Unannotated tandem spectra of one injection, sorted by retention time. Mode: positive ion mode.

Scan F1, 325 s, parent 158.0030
#peak_mz  intensity
146.9613  3
135.9700  4
135.9455  5
133.9747  8
130.0080  3
128.9509  9
125.0027  100
117.9598  27
115.9644  48
106.9923  94
102.0917  6
97.0080  31
94.9438  3
92.9485  6
90.9481  2
78.9976  19
76.9335  9
74.9381  18
55.9351  8

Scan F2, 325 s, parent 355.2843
#peak_mz  intensity
308.8992  5
181.1220  5
175.1485  9
161.1326  6
149.1322  9
147.1166  10
137.0960  4
135.1170  20
133.1012  15
123.1169  17
123.0808  7
121.1014  31
119.0858  17
111.1170  8
111.0807  7
109.1015  46
107.0859  26
105.0701  10
99.0808  27
97.1016  38
97.0653  13
95.0860  100
93.0703  29
91.0546  10
85.0653  6
83.0861  67
83.0497  5
81.0704  93
79.0549  18
71.0862  28
71.0496  6
69.0705  94
67.0549  62
57.0706  13
57.0343  29
55.0550  61

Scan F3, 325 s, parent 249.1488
#peak_mz  intensity
185.1326  4
161.0962  3
151.0756  4
138.0632  5
137.0599  100
135.0807  4
125.0600  4
119.0858  3
111.0444  8
109.0652  7
107.0859  14
95.0860  3
93.0703  3
91.0547  2
81.0705  11
79.0548  8
67.0549  2
55.0184  2

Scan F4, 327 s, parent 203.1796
#peak_mz  intensity
203.1797  100
185.1328  15
175.1484  19
175.1117  6
162.9738  4
161.1326  21
161.0963  31
159.1172  4
157.1011  7
151.0757  6
147.1170  91
147.0807  11
145.1017  6
143.0858  12
135.1170  7
135.0806  5
133.1015  48
123.1171  6
121.1015  25
119.0858  35
118.9680  5
116.9723  16
109.1016  39
108.0894  5
107.0860  91
105.0703  28
96.0893  4
95.0861  93
93.0705  21
91.0548  22
84.9603  16
81.0705  27
79.0549  11
69.0706  10
67.0549  15
55.0550  6

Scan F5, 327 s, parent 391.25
#peak_mz  intensity
391.2459  20
307.1519  6
290.1445  10
289.1413  100
251.1257  14
249.1487  5
203.1440  3
149.0235  13
137.0599  15

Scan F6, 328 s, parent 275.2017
#peak_mz  intensity
275.2003  99
257.1896  14
219.1743  63
203.1430  12
201.1641  10
185.1323  10
173.1322  13
171.1165  8
161.1323  21
159.1170  29
157.1012  8
149.0957  14
147.1168  76
145.1012  30
137.0959  7
135.1168  10
133.1012  100
131.0856  30
129.0700  7
121.1013  19
119.0857  91
117.0702  16
109.1014  13
107.0858  29
107.0495  8
105.0702  94
95.0860  34
93.0703  33
91.0546  62
83.0860  19
81.0704  42
79.0548  21
69.0704  24
67.0549  26
57.0342  26
55.0550  23

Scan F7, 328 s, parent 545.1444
#peak_mz  intensity
545.1449  10
503.1324  4
502.1250  6
488.1072  10
487.1022  59
472.0677  9
471.1073  40
470.0998  22
460.1119  20
459.1073  100
457.0853  3
456.0827  21
455.0758  8
453.0959  6
446.0945  4
445.0915  32
444.0831  13
442.1029  6
441.0982  15
439.0783  3
430.1108  5
429.0987  23
428.0858  9
427.0807  27
426.0727  4
415.0790  8
414.0733  11
399.0862  3
64.9653  4

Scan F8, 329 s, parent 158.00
#peak_mz  intensity
158.0029  2
148.0184  2
146.9612  3
135.9700  5
135.9456  4
133.9747  8
128.9509  9
125.0027  100
117.9597  27
116.9610  2
115.9643  45
106.9923  90
102.0917  6
97.0080  30
94.9440  2
92.9485  5
78.9976  18
76.9335  9
74.9381  17
55.9351  7

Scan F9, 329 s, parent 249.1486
#peak_mz  intensity
203.1792  5
185.1323  3
175.1482  3
161.0960  3
151.1118  3
151.0756  4
147.1168  4
145.1010  3
143.0853  3
138.0631  4
137.0961  3
137.0597  100
135.1169  2
135.0807  5
133.1012  6
125.0597  3
121.1013  4
119.0855  7
111.0442  6
109.1013  3
109.0653  8
107.0858  16
105.0701  4
95.0861  7
93.0704  5
91.0548  4
83.0496  3
81.0704  14
79.0548  10
71.0861  4
69.0704  2
67.0548  6

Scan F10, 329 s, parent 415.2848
#peak_mz  intensity
303.1949  28
285.1846  88
267.1748  27
219.1376  15
203.1798  63
201.1638  42
187.1484  33
185.1328  22
177.0907  28
175.1478  29
173.1325  33
171.1165  21
163.1483  18
161.1326  37
159.1167  36
157.1014  20
149.1325  27
149.0962  15
147.1166  34
145.1010  33
135.1169  41
135.0805  15
133.1011  71
125.0963  38
125.0600  27
123.1170  22
121.1015  73
119.0859  34
111.0445  22
109.1013  50
107.0858  93
105.0703  23
101.0237  100
95.0858  67
93.0703  69
81.0704  39

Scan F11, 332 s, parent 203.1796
#peak_mz  intensity
203.1794  100
180.9843  5
175.1481  11
162.9738  5
162.1361  3
161.1324  29
160.1234  3
159.1171  2
148.1200  6
147.1168  84
146.1047  3
145.1013  5
135.1169  5
134.1044  3
133.1013  41
123.1170  11
121.1014  22
119.0857  42
116.9518  2
110.1046  2
109.1014  50
107.0859  32
105.0702  30
97.1013  2
96.0893  2
95.0859  68
93.0703  12
91.0547  6
84.9602  20
83.0860  4
81.0704  27
79.0546  3
69.0705  10
67.0548  7
57.0704  3
55.0549  4

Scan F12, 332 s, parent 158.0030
#peak_mz  intensity
158.0033  2
146.9616  3
135.9704  5
135.9458  4
133.9750  9
130.0083  2
128.9512  9
125.0029  100
117.9600  27
116.9608  2
115.9646  50
106.9925  93
102.0919  7
97.0082  31
94.9441  3
92.9487  6
78.9977  17
76.9337  10
74.9383  19
55.9352  7

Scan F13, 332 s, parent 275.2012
#peak_mz  intensity
275.2010  59
257.1902  10
229.1957  13
187.1121  6
173.1325  12
161.1327  15
159.1171  21
157.1009  7
149.0964  100
147.1171  47
145.1016  24
135.1173  8
135.0808  10
133.1015  63
131.0859  20
125.0965  12
123.1175  6
121.1016  22
119.0860  52
117.0705  15
109.1017  32
107.0861  52
107.0497  20
105.0704  55
97.1018  12
95.0861  23
93.0705  35
91.0548  34
83.0863  14
81.0706  35
79.0550  49
71.0498  5
69.0707  14
67.0550  46
55.0551  28
55.0187  7

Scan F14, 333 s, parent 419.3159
#peak_mz  intensity
383.2949  18
217.1948  7
203.1795  11
201.1633  8
193.1225  9
191.1796  91
189.1639  23
187.1481  16
175.1476  11
175.1117  7
173.1325  11
163.1485  18
161.1324  14
161.0956  8
159.1169  21
153.0912  14
149.1325  18
147.1168  19
145.1013  13
137.1324  7
135.1169  36
133.1013  33
129.0547  8
123.1171  16
121.1014  49
119.0859  24
111.0444  100
109.1016  48
107.0859  23
105.0700  9
95.0860  52
93.0704  19
85.0290  16
83.0496  7
81.0704  15
69.0705  7

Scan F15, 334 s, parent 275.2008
#peak_mz  intensity
275.2005  61
229.1954  13
173.1320  13
161.1323  21
159.1169  26
150.0996  22
149.1325  17
149.0962  95
147.1170  67
145.1013  25
135.1169  51
135.0804  12
134.1046  18
133.1013  89
131.0856  34
123.1171  14
121.1015  78
120.0891  16
119.0858  89
117.0700  23
109.1015  46
107.0859  88
107.0495  24
105.0703  88
97.1017  15
95.0860  47
93.0704  100
91.0547  54
83.0862  24
81.0704  73
79.0548  80
69.0705  36
67.0549  72
64.0351  21
55.0550  42
55.0187  13

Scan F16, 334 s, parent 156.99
#peak_mz  intensity
133.9747  16
125.0027  35
115.9643  100
106.9923  35
97.0080  11
92.9485  9
78.9976  7
74.9381  30

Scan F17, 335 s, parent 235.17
#peak_mz  intensity
235.1697  100
219.1384  1
180.1105  3
179.1070  45
123.0446  2
107.0861  1
95.0861  1
57.0707  33

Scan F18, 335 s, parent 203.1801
#peak_mz  intensity
203.1801  100
180.9852  6
175.1483  7
162.9740  8
161.1330  18
161.0967  2
160.1220  2
159.1169  2
148.1203  6
147.1173  78
146.1051  5
135.1172  9
133.1017  29
123.1174  8
121.1018  25
119.0860  22
116.9523  3
109.1018  34
108.0898  2
107.0862  36
105.0705  24
95.0862  54
93.0706  17
91.0549  7
84.9604  29
83.0864  5
81.0707  27
79.0550  4
69.0707  9
67.0550  8
57.0707  3
55.0550  3

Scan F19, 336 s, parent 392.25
#peak_mz  intensity
392.2499  66
187.1489  4
150.0269  13
149.0238  100
95.0861  4
81.0707  4
71.0864  13
65.9582  2
57.0708  15

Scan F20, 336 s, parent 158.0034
#peak_mz  intensity
158.0032  2
148.0190  2
146.9619  3
135.9705  5
135.9459  4
133.9752  9
130.0086  3
128.9513  10
125.0031  100
117.9601  31
116.9608  2
115.9647  53
106.9926  97
102.0921  6
97.0083  31
94.9443  3
92.9488  7
78.9978  19
76.9338  9
74.9383  21
55.9353  8

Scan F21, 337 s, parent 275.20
#peak_mz  intensity
275.2000  100
257.1903  21
229.1945  5
173.1326  13
163.1115  6
161.1326  18
161.0963  11
159.1165  27
157.1011  10
151.1117  6
149.0957  22
147.1167  76
145.1010  33
135.1165  9
135.0805  11
133.1010  92
131.0855  34
123.0806  6
121.1009  21
119.0856  75
117.0699  13
109.1012  22
107.0859  34
107.0492  11
105.0701  92
97.1013  6
95.0858  33
93.0702  40
91.0545  47
83.0860  14
81.0703  44
79.0548  39
71.0858  9
69.0704  22
67.0547  38
55.0549  27

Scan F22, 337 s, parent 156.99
#peak_mz  intensity
133.9746  18
125.0026  41
115.9642  100
106.9922  37
97.0079  11
92.9485  11
78.9975  6
74.9380  32

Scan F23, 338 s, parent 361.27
#peak_mz  intensity
343.2621  11
315.2672  8
297.2570  7
233.1536  11
215.1430  9
213.1632  9
203.1792  41
201.1635  8
189.1635  25
187.1478  22
177.1634  9
175.1479  10
173.1322  7
163.1478  11
161.1323  22
159.1174  9
149.1324  14
147.1170  19
139.1115  7
135.1168  22
133.1011  22
127.1118  51
123.1169  21
121.1013  34
119.0857  12
109.1014  100
107.0857  29
102.0918  10
95.0859  48
93.0702  14
83.0860  22
81.0704  22
69.0705  14
67.0548  11
59.0497  8
55.0549  10

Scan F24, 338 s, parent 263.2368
#peak_mz  intensity
263.2367  24
245.2263  21
189.1638  5
175.1481  9
165.1638  8
163.1480  11
161.1324  15
151.1479  9
149.1324  13
147.1168  15
137.1325  9
135.1169  15
133.1012  22
123.1169  25
121.1013  24
119.0857  15
111.0805  6
109.1014  60
107.0858  19
105.0701  9
99.0808  7
97.1016  11
97.0651  11
95.0859  99
93.0703  23
91.0547  11
85.1015  7
85.0653  7
83.0860  20
81.0704  100
79.0547  13
71.0861  10
69.0705  18
67.0548  60
57.0706  17
55.0549  10

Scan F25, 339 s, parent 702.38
#peak_mz  intensity
702.3755  55
541.3315  3
540.3229  44
539.3195  100
347.0944  5
185.0411  2

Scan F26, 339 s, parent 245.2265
#peak_mz  intensity
245.2264  100
227.1800  20
203.1796  11
189.1638  23
175.1481  58
171.1168  9
163.1483  43
161.1326  92
159.1164  10
151.1483  10
149.1325  30
147.1169  60
145.1013  11
137.1327  14
135.1169  36
133.1013  83
131.0856  9
123.1170  18
121.1014  74
119.0859  48
118.9676  10
109.1016  38
107.0859  47
105.0703  36
97.1014  9
95.0860  81
93.0704  50
91.0547  33
83.0861  12
81.0705  62
79.0548  26
71.0861  9
69.0705  26
67.0550  45
57.0707  17
55.0549  11

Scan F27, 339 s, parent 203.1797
#peak_mz  intensity
203.1796  100
185.1326  2
180.9838  8
175.1485  12
162.9736  8
161.1326  21
159.1167  2
148.1201  6
147.1170  77
145.1011  4
143.0854  3
135.1170  7
133.1013  35
123.1171  14
121.1015  28
119.0858  26
116.9519  5
109.1016  44
107.0859  33
105.0703  26
102.9706  2
102.0916  2
95.0860  54
93.0703  15
91.0547  6
84.9603  32
83.0861  3
81.0705  30
79.0547  5
69.0705  10
67.0549  7
57.0705  2
55.0549  2

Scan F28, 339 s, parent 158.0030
#peak_mz  intensity
158.0026  2
146.9614  2
135.9701  6
135.9455  4
133.9747  10
130.0080  3
128.9509  8
125.0027  100
117.9597  32
116.9607  3
115.9644  57
106.9923  92
102.0917  7
97.0080  31
94.9438  3
92.9485  8
78.9976  17
76.9335  11
74.9381  22
55.9351  7

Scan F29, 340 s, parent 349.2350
#peak_mz  intensity
349.2347  33
340.2144  11
339.2109  100
337.1952  4
321.2003  21
303.1894  15
165.9713  8
119.0860  3
81.0703  3
67.0549  3

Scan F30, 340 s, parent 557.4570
#peak_mz  intensity
557.4564  68
331.2643  15
317.2483  17
211.1482  14
201.1638  20
197.1331  15
189.1639  21
187.1480  30
183.1165  14
175.1482  41
173.1325  27
161.1327  48
159.1171  21
149.1328  18
147.1172  31
145.1013  33
135.1168  22
133.1013  40
131.0858  36
123.1172  31
121.1014  30
119.0858  68
109.1016  53
107.0859  32
105.0703  55
97.1016  28
95.0860  97
93.0704  34
91.0546  20
83.0861  37
81.0704  100
79.0547  14
69.0705  57
67.0549  65
57.0706  16
55.0550  34

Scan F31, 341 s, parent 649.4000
#peak_mz  intensity
335.1521  100
334.1554  17
333.1362  16
265.0736  13
251.0576  19
239.0581  14
237.0425  25
235.0996  13
233.0837  17
229.0370  16
225.0419  19
223.0266  17
221.0832  12
219.0680  11
215.0209  22
211.0271  19
209.0109  17
207.0672  13
203.0213  25
201.0061  12
199.0266  21
197.0112  13
193.0526  22
191.0370  14
189.0058  70
185.0108  36
183.0313  14
181.0524  10
181.0159  10
179.0369  21
174.9901  29
171.0317  11
170.9952  18
169.0159  19
167.0372  10
165.0214  13

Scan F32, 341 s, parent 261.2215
#peak_mz  intensity
261.2215  60
244.2154  12
243.2110  100
217.1956  14
201.1639  14
187.1485  28
175.1482  15
173.1326  38
163.1484  32
161.1328  34
159.1170  32
149.1328  35
147.1171  35
145.1013  42
135.1171  58
133.1014  32
131.0858  47
123.1171  14
121.1015  69
119.0859  30
117.0702  14
109.1016  28
107.0860  75
105.0703  27
97.0652  12
95.0861  61
93.0704  91
91.0548  23
83.0863  12
81.0705  67
79.0549  49
71.0862  10
69.0707  21
67.0550  44
57.0707  12
55.0550  12

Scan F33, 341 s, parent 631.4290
#peak_mz  intensity
353.2003  11
336.1925  9
335.1895  100
335.1549  4
318.1822  5
317.1788  55
203.0210  2
189.0059  4

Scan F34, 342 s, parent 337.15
#peak_mz  intensity
225.0217  15
217.0164  18
213.0212  15
211.0060  23
207.0479  15
205.0161  25
203.0012  24
201.0216  18
199.0063  15
197.0273  14
195.0466  15
193.0324  24
191.0008  100
189.0056  21
188.9858  15
187.0059  44
185.0264  31
184.9923  13
183.0116  22
181.0315  23
179.0161  31
176.9854  75
174.9900  16
173.0268  22
172.9907  22
171.0110  52
169.0322  14
168.9953  22
167.0161  18
159.0112  33
156.9956  33
155.0163  16
153.0006  14
144.9955  19
142.9802  25
132.9956  24

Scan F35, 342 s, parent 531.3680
#peak_mz  intensity
531.3668  33
513.3545  9
499.3410  28
467.3528  45
415.2802  26
279.1569  9
271.2065  24
263.1636  33
253.1953  15
243.2112  9
217.1587  92
203.1793  24
203.1429  66
199.1480  68
191.1791  30
189.1638  100
187.1475  17
175.1481  53
173.1325  9
163.1478  17
161.1325  28
161.0965  9
159.1173  19
149.1325  46
147.1164  27
135.1169  56
133.1016  33
123.1172  17
121.1014  38
119.0855  41
109.1016  32
107.0857  48
105.0701  16
95.0860  46
93.0702  28
81.0705  24

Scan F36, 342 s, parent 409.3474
#peak_mz  intensity
409.3482  7
391.3384  5
219.1747  6
205.1591  57
204.1831  9
203.1799  100
201.1644  11
191.1796  14
189.1641  34
187.1485  28
177.1641  76
177.1294  7
175.1485  38
173.1328  7
163.1485  39
163.1120  19
161.1328  21
159.1171  10
149.1328  58
147.1172  29
145.1014  10
135.1171  24
133.1015  33
123.1173  13
121.1016  54
119.0859  19
109.1017  42
107.0861  51
105.0704  17
97.1016  6
95.0861  70
93.0705  19
83.0862  8
81.0706  26
69.0706  13
67.0550  5

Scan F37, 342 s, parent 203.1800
#peak_mz  intensity
203.1799  100
175.1484  12
162.9739  3
162.1362  2
161.1328  25
161.0966  6
159.1170  2
148.1201  5
147.1171  73
147.0805  2
145.1017  3
135.1170  5
134.1053  3
133.1016  44
123.1172  10
121.1016  26
119.0860  30
110.1048  2
109.1017  42
107.0861  37
105.0704  30
97.1019  2
96.0895  2
95.0861  55
93.0705  18
91.0549  6
84.9603  7
83.0861  4
81.0706  30
79.0550  3
69.0706  10
67.0550  7
57.0706  2
55.0551  5

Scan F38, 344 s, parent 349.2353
#peak_mz  intensity
349.2346  28
340.2153  10
339.2114  100
337.1945  6
322.2027  4
321.2002  21
303.1898  14
259.0630  3
165.9714  4
95.0860  3
93.0704  3
81.0704  4
67.0549  3
64.0095  11

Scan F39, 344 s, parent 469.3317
#peak_mz  intensity
469.3344  53
423.3263  22
311.2372  26
293.2264  67
233.1540  26
227.1799  23
213.1643  31
203.1431  21
201.1642  34
199.1480  29
191.1437  25
189.1640  40
187.1484  68
185.1329  22
175.1481  36
173.1329  41
171.1173  21
161.1329  40
159.1172  37
149.1323  36
147.1169  62
145.1010  43
135.1169  35
135.0805  23
133.1016  59
131.0856  24
123.1173  22
121.1016  67
119.0858  80
109.1018  51
107.0860  90
105.0704  26
95.0861  71
93.0705  38
81.0705  100
69.0705  21

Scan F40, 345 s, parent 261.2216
#peak_mz  intensity
261.2215  83
244.2141  15
243.2110  100
239.0948  18
217.1948  15
215.1796  28
201.1640  14
187.1481  21
175.1486  17
173.1327  43
163.1483  33
161.1328  40
159.1168  34
149.1327  42
147.1170  45
145.1014  49
135.1170  61
133.1013  36
131.0857  45
121.1016  77
119.0859  30
117.0703  16
109.1015  31
107.0860  77
105.0703  32
97.0654  14
95.0860  66
93.0704  95
91.0548  28
83.0860  20
81.0704  75
79.0549  53
69.0705  25
67.0550  44
57.0706  18
55.0549  14

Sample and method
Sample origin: Euphorbiaceae
Mass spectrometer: Q-Exactive Plus
Preparation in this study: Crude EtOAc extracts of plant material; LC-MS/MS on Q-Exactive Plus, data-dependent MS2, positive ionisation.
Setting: New Caledonia
Method: Q-Exactive Plus, ddMS2, positive mode
Material: plant crude extract
Extract: ethyl acetate
Title: New Caledonian Euphorbiaceae part2
Accession: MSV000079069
